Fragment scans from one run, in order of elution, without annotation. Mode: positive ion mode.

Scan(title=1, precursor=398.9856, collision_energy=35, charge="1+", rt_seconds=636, peaks={169.986: 100, 316.983: 12, 170.100: 5, 251.989: 2})

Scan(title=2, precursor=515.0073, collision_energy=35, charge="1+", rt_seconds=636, peaks={268.998: 100, 104.992: 97, 186.995: 80, 270.002: 3, 351.001: 2, 187.999: 1, 433.004: 1, 105.995: 1})

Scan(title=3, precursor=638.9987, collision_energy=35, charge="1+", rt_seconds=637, peaks={228.983: 100, 392.989: 40, 104.992: 8, 474.992: 7, 268.998: 6, 186.995: 6, 310.986: 2, 229.987: 1, 169.985: 1})

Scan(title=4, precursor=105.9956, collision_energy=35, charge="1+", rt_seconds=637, peaks={70.065: 100, 88.076: 88, 65.019: 82, 42.034: 71})

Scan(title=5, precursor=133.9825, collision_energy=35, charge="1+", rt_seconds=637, peaks={62.982: 100, 58.317: 14, 58.319: 14, 44.182: 12, 55.336: 12, 56.256: 11, 68.046: 11, 41.270: 11, 45.386: 11, 46.982: 11, 60.639: 10, 73.434: 10})

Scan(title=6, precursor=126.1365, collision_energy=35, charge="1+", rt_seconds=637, peaks={44.049: 100, 108.011: 19, 62.089: 5, 45.033: 3, 61.092: 2, 42.034: 1, 126.136: 1, 108.995: 1})

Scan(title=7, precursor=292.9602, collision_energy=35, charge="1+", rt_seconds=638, peaks={128.953: 100, 169.985: 10, 170.100: 4, 62.982: 2})

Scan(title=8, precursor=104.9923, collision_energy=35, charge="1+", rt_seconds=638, peaks={64.016: 100, 53.007: 9, 77.563: 9, 75.278: 9, 60.364: 9, 54.195: 8, 77.251: 8, 47.441: 7, 45.711: 7})

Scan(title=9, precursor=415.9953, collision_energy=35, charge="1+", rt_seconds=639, peaks={170.100: 100, 169.986: 70, 251.989: 12, 334.106: 8, 252.103: 5, 104.992: 5, 333.992: 3, 380.760: 2, 170.964: 1, 128.953: 1, 182.159: 1, 133.036: 1, 71.047: 1, 304.240: 1})

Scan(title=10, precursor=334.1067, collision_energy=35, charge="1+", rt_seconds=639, peaks={170.100: 100, 169.986: 77, 128.953: 19, 104.992: 6, 251.988: 3, 171.104: 2})

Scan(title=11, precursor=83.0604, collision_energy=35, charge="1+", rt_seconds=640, peaks={42.034: 100})

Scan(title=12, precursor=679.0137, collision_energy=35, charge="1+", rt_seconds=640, peaks={268.998: 100, 186.995: 76, 104.992: 65, 433.004: 42, 351.001: 12, 515.006: 6, 270.002: 1})

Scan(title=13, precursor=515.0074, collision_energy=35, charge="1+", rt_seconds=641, peaks={189.005: 100, 271.008: 74, 353.010: 18, 435.013: 4, 104.992: 4, 272.011: 3, 184.980: 3, 190.008: 2, 186.995: 2, 268.998: 2, 128.953: 1, 354.013: 1, 59.060: 1, 270.002: 1})

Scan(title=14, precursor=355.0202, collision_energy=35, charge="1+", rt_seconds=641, peaks={189.005: 100, 355.020: 13, 190.008: 2, 62.982: 2, 191.009: 1})

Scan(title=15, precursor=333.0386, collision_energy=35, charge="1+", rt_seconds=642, peaks={189.005: 100, 228.997: 19, 62.982: 8, 333.038: 4, 167.023: 3, 190.008: 1})

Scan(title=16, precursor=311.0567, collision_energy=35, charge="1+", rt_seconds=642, peaks={189.005: 100, 62.982: 3, 167.023: 2, 104.992: 2})

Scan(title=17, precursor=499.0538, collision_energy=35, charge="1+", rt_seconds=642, peaks={355.020: 100, 189.005: 58, 167.023: 29, 499.053: 6, 62.982: 5, 356.023: 4, 395.012: 2, 190.008: 1})

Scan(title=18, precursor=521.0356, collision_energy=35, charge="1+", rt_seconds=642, peaks={189.005: 100, 521.035: 9, 355.020: 7, 190.008: 2})

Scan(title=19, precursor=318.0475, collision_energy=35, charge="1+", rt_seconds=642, peaks={189.005: 100, 167.023: 4, 62.981: 3, 190.008: 1})

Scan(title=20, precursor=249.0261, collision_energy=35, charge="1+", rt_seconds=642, peaks={167.023: 100, 62.982: 61, 189.005: 39, 168.115: 1})

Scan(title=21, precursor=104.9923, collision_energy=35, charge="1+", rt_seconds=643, peaks={64.016: 100, 50.726: 6, 79.441: 5, 42.626: 5, 76.424: 5, 56.256: 5, 48.073: 4})

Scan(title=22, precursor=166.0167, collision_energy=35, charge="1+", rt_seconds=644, peaks={62.982: 100, 124.087: 94, 59.030: 53, 87.044: 47, 126.860: 43, 161.921: 42, 102.983: 42})

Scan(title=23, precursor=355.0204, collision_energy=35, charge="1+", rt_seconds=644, peaks={189.005: 100, 190.008: 96, 191.009: 10, 160.885: 8, 204.956: 7, 109.006: 6, 168.997: 6})

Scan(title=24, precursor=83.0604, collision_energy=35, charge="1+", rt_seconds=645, peaks={42.034: 100})

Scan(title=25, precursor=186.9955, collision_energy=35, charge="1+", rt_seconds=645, peaks={104.992: 100})

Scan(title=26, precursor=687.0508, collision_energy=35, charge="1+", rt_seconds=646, peaks={355.020: 100, 189.005: 46, 687.050: 9, 356.023: 4, 128.953: 3, 521.034: 2, 355.046: 1, 627.629: 1})

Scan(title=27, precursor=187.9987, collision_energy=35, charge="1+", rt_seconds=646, peaks={104.992: 100, 105.995: 71, 64.927: 26, 109.970: 19, 133.953: 19, 109.999: 18, 149.050: 17, 44.036: 16})

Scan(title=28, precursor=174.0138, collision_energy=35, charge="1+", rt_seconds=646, peaks={50.726: 100, 98.576: 79, 72.044: 72, 61.598: 71, 122.448: 69, 47.690: 66, 154.708: 62, 150.477: 60, 62.690: 59, 51.226: 58})

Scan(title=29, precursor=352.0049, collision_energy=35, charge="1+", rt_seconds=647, peaks={189.005: 100, 104.992: 50, 187.999: 20, 105.995: 15, 271.008: 13, 186.995: 12, 270.002: 6, 257.162: 2, 257.147: 2, 95.051: 2, 144.103: 2, 52.921: 2, 240.927: 2})

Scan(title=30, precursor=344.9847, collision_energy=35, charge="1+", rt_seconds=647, peaks={104.992: 100, 262.981: 35, 208.784: 3, 134.036: 3, 108.057: 3, 53.950: 3})

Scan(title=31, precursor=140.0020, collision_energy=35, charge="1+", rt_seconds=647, peaks={98.984: 100, 97.927: 32, 64.024: 30, 128.956: 29, 82.094: 29, 97.981: 28, 105.054: 27, 68.049: 25})

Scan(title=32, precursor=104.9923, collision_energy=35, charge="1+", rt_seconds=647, peaks={64.016: 100, 50.725: 11, 103.393: 6, 64.339: 6, 48.544: 6, 73.744: 5, 59.667: 5, 67.214: 5, 52.686: 5, 77.519: 5, 58.691: 4, 83.186: 4})

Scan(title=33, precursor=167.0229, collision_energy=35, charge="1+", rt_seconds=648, peaks={62.982: 100, 121.084: 73, 126.022: 34, 104.057: 22, 44.049: 20, 126.136: 10, 167.022: 9})

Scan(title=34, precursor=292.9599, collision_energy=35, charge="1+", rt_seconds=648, peaks={128.953: 100, 62.982: 3, 170.100: 2, 287.915: 2, 161.174: 2, 167.023: 1, 233.993: 1, 61.990: 1})

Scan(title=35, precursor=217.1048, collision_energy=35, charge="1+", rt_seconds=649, peaks={217.104: 100, 62.982: 10, 71.940: 9, 104.040: 9, 57.981: 8})

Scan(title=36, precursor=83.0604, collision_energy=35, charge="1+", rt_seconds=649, peaks={42.034: 100})

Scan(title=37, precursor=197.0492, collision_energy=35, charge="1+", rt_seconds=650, peaks={197.049: 100, 62.982: 61, 43.018: 15, 95.060: 15, 62.915: 13})

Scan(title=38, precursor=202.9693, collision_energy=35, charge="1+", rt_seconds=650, peaks={142.159: 100, 100.112: 73, 151.826: 41, 42.940: 40, 94.975: 38, 50.036: 38})

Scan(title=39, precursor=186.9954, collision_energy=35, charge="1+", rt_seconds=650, peaks={104.992: 100, 57.070: 1, 130.159: 1})

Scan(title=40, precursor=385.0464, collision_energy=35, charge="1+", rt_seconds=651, peaks={189.005: 100, 385.047: 10, 219.031: 6, 190.008: 2, 62.981: 1})

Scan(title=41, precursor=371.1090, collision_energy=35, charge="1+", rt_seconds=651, peaks={219.031: 100, 91.057: 1})

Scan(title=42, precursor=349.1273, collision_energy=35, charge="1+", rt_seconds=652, peaks={197.049: 100, 179.039: 1, 238.076: 1, 62.982: 1})

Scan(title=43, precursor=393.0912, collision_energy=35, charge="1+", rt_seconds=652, peaks={219.031: 100, 197.049: 85, 393.090: 11, 179.038: 1})

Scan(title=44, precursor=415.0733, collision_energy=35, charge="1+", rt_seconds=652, peaks={219.031: 100, 415.072: 13, 119.085: 3})

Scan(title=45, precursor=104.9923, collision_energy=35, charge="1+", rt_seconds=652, peaks={64.016: 100, 95.049: 6, 72.909: 4})

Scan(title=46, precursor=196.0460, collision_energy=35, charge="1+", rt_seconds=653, peaks={73.028: 100, 196.045: 42, 45.033: 42, 172.071: 31, 93.111: 31, 111.027: 28, 88.901: 28, 63.952: 27})

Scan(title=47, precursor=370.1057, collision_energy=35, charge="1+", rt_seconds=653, peaks={219.031: 100, 218.028: 11})

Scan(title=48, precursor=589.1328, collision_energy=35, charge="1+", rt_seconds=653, peaks={219.031: 100, 415.072: 82, 197.049: 35, 589.131: 8, 415.106: 1, 257.054: 1, 393.090: 1})

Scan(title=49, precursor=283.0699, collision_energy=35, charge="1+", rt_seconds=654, peaks={283.070: 100, 152.959: 3, 205.941: 2, 198.911: 2})

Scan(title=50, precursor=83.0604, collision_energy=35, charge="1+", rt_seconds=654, peaks={42.034: 100})

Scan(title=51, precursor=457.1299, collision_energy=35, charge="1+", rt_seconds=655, peaks={283.070: 100, 284.072: 5, 457.128: 3, 59.060: 2, 197.049: 2})

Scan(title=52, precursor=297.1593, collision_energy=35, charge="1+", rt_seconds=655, peaks={59.060: 100, 239.106: 7, 131.118: 2})

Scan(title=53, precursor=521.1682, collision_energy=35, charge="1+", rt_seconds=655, peaks={283.070: 100, 261.088: 6, 284.072: 4, 521.167: 2})

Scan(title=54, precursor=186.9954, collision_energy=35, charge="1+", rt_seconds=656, peaks={104.992: 100, 57.070: 5, 130.159: 5, 74.096: 3, 41.038: 3, 43.018: 3, 179.158: 2, 133.901: 1, 83.942: 1, 127.086: 1, 42.986: 1})

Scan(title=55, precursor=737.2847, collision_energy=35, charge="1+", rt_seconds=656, peaks={261.088: 100, 499.187: 17, 262.091: 3, 500.189: 1})

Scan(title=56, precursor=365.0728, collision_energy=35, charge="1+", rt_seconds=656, peaks={283.070: 100, 239.106: 6, 284.073: 5, 159.912: 3, 294.050: 2, 220.036: 2, 172.923: 2, 56.081: 2})

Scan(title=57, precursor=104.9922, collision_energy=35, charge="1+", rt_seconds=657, peaks={64.016: 100, 44.049: 16, 75.204: 9, 44.171: 9, 68.354: 8, 95.885: 7})

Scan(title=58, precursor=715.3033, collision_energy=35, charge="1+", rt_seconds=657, peaks={239.106: 100, 477.204: 8, 240.109: 2, 131.118: 2})

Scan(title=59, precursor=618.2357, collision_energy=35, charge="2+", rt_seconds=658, peaks={261.088: 100, 499.186: 30, 262.091: 3, 500.189: 2})

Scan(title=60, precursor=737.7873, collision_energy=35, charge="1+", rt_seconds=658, peaks={261.088: 100, 499.186: 16, 262.091: 8, 500.189: 3, 302.114: 1})

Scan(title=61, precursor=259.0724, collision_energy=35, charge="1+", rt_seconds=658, peaks={156.804: 100, 141.990: 94, 81.939: 82, 139.137: 81})

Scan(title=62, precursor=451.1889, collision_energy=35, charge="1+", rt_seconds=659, peaks={213.090: 100, 88.075: 25, 239.106: 20, 152.037: 18, 214.093: 3})

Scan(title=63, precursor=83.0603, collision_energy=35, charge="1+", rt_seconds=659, peaks={42.034: 100})

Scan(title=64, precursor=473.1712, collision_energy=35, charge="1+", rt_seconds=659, peaks={235.072: 100, 261.088: 49, 174.019: 20, 148.004: 16, 236.076: 3, 88.076: 3, 473.169: 2, 59.060: 2, 262.091: 2, 239.106: 1, 110.057: 1, 126.079: 1})

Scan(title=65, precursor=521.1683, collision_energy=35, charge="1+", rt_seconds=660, peaks={283.070: 100, 261.088: 6, 284.073: 4, 521.168: 2, 324.096: 1})

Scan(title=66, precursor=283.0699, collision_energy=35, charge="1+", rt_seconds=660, peaks={50.726: 100, 239.106: 100, 178.288: 74, 141.208: 43, 177.154: 43, 48.782: 43, 97.450: 42, 63.321: 41, 152.548: 40, 48.020: 38, 61.375: 37, 95.367: 37})

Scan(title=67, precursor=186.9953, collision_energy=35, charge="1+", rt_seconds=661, peaks={104.992: 100, 57.070: 4, 41.038: 3, 130.159: 3, 74.096: 2, 128.099: 1, 43.018: 1, 73.016: 1, 50.954: 1})

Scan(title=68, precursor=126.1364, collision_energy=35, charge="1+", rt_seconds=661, peaks={62.088: 100, 47.902: 30, 81.044: 30, 101.906: 28})

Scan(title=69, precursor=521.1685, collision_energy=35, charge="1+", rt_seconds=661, peaks={283.070: 100, 284.073: 67, 285.066: 15, 261.088: 6, 262.090: 4, 263.083: 1})

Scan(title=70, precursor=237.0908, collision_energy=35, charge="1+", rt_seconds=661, peaks={128.094: 100, 97.076: 71, 54.990: 49, 230.898: 49, 51.958: 46})

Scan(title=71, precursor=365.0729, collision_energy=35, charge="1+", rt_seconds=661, peaks={283.070: 100, 284.072: 4, 104.992: 2, 218.870: 1})

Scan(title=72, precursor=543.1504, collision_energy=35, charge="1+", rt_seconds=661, peaks={283.070: 100, 543.149: 6, 284.072: 4})

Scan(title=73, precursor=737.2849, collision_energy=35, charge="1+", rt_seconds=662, peaks={261.088: 100, 499.186: 21, 262.091: 3, 283.069: 1, 500.189: 1})

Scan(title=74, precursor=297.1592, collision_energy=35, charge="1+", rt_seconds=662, peaks={59.060: 100, 239.106: 8, 131.118: 2})

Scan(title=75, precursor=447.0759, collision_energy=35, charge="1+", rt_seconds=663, peaks={283.070: 100, 284.073: 6, 59.060: 2, 365.072: 2})

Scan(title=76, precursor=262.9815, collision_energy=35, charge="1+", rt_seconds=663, peaks={104.992: 100, 61.925: 64, 152.151: 61, 88.991: 53, 250.009: 48, 90.932: 42})

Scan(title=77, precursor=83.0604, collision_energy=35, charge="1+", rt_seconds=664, peaks={42.034: 100})

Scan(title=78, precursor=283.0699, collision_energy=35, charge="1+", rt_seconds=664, peaks={283.069: 100, 118.971: 7, 79.036: 4, 118.047: 4, 223.817: 3, 277.153: 3, 102.877: 3, 179.946: 3, 56.947: 3})

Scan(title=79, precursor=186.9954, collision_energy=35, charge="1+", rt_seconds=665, peaks={104.992: 100, 130.159: 3, 57.070: 2, 41.039: 2, 74.096: 1})

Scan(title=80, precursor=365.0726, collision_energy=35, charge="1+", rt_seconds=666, peaks={283.069: 100, 104.992: 6, 59.060: 3, 224.012: 3, 153.163: 2})

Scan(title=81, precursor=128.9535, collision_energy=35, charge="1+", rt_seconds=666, peaks={62.982: 100, 128.953: 79, 44.049: 42, 84.068: 33, 59.060: 30, 61.974: 25})

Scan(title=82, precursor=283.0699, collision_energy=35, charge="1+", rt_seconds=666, peaks={221.905: 100, 255.146: 97, 156.905: 91, 261.227: 86})

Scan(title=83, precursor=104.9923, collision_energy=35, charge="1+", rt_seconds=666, peaks={64.016: 100, 44.049: 6, 86.018: 5, 59.074: 5})

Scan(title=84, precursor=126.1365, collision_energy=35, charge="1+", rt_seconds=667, peaks={44.049: 100, 62.088: 99, 81.986: 69})

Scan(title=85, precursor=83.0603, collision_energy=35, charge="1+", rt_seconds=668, peaks={42.034: 100})

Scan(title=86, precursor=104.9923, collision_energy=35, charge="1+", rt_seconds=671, peaks={64.016: 100, 50.725: 11, 44.049: 7, 81.357: 6, 57.766: 6, 80.677: 5})

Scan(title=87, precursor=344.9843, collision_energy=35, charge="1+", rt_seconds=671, peaks={104.992: 100, 262.981: 28, 315.834: 5, 62.026: 5})

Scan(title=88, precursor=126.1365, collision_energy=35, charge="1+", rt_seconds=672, peaks={44.049: 100, 62.088: 89, 109.076: 75, 111.087: 59, 104.918: 56, 94.005: 54, 108.017: 52, 48.938: 49})

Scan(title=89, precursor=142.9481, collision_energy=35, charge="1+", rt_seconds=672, peaks={61.028: 100, 43.018: 43, 42.034: 13, 44.049: 6})

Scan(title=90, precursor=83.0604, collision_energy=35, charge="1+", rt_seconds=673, peaks={42.034: 100})

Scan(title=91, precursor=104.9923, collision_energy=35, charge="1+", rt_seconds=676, peaks={64.016: 100, 44.049: 11, 88.076: 10, 88.014: 7})

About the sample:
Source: Homo sapiens
Instrument: Thermo Orbitrap Fusion Lumos Tribrid
Study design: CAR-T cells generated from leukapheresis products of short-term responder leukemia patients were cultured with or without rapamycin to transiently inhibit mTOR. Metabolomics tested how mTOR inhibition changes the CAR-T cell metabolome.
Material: CAR-T cells
Method: HILIC positive mode
Treatment: rapamycin (mTOR inhibitor)
Health: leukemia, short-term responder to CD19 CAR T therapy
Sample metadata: outcome: Short term responders
Dataset: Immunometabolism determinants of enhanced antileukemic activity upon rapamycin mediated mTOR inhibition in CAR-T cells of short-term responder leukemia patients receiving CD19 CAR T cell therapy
